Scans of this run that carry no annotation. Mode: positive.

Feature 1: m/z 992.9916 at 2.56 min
- minor (0-8%): 355.343 657.328 638.320 695.443 656.332 356.341 336.327 337.303 525.186
- intermediate (8-33%): 654.334 992.995 581.247 354.337
- dominant (33-100%): 637.306 695.355

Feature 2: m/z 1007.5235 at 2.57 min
- minor (0-8%): 947.508 336.325 638.308 525.184 659.275 369.295 88.114
- intermediate (8-33%): 654.328 1007.517 354.338 990.633 581.241
- dominant (33-100%): 637.305 724.409

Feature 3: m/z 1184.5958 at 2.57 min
- minor (0-8%): 397.202 637.304 411.179 119.086
- intermediate (8-33%): 548.301
- dominant (33-100%): 531.274 1184.600

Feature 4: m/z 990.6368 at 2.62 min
- minor (0-8%): 369.182 337.309 319.299 353.266 637.304 599.251 354.268
- intermediate (8-33%): 655.314 336.326
- dominant (33-100%): 660.288 659.285 354.336

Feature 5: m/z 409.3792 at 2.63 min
- minor (0-8%): 177.112 134.090 178.117 338.242 391.328 90.065 151.095 149.022 392.296 152.101 150.028 107.071
- intermediate (8-33%): 133.086 89.061
- dominant (33-100%): 392.343 195.122 196.127

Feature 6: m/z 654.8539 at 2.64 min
- minor (0-8%): 526.181 337.023 393.086 469.115
- intermediate (8-33%): 582.245 525.178
- dominant (33-100%): 638.307 637.303 581.241

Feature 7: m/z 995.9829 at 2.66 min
- minor (0-8%): 637.330 358.332 661.304 639.503
- intermediate (8-33%): 660.289
- dominant (33-100%): 659.289 695.357 995.983 696.361

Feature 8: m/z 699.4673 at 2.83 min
- minor (0-8%): 658.285 682.430 682.489 596.380 626.380 552.309 554.250 639.310 639.237 464.231 626.265 553.262 638.312 496.244 175.109 338.129 552.286 466.246 637.818 394.200 583.238 579.539 163.110 440.180
- intermediate (8-33%): 231.173 608.364
- dominant (33-100%): 699.470 219.175

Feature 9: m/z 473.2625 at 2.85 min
- minor (0-8%): 430.292 438.367 413.253 88.081 316.184 132.133 102.131
- intermediate (8-33%): 59.063 88.114
- dominant (33-100%): 473.262

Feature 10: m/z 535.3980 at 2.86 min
- minor (0-8%): 177.109 398.204 434.163 394.323 406.259 518.243 133.087 517.346 475.290 121.094 119.087 414.936 475.319 475.116 414.757 265.159 256.962 377.102 313.311 518.380 263.139 462.194 419.246 398.035
- intermediate (8-33%): 526.887 518.262 378.091
- dominant (33-100%): 535.397

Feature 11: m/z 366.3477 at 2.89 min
- minor (0-8%): 201.041 349.271 223.114 59.085 84.083 223.078 197.126
- intermediate (8-33%): 88.112 349.296
- dominant (33-100%): 59.062 279.092 366.348

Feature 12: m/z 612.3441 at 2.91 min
- minor (0-8%): 457.009 227.133 487.042 268.993 396.344 554.284 219.175 357.055 487.067 227.092 250.176 133.091
- intermediate (8-33%): 74.098 553.252 408.305 356.071
- dominant (33-100%): 612.343

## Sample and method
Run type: pooled QC
Dataset: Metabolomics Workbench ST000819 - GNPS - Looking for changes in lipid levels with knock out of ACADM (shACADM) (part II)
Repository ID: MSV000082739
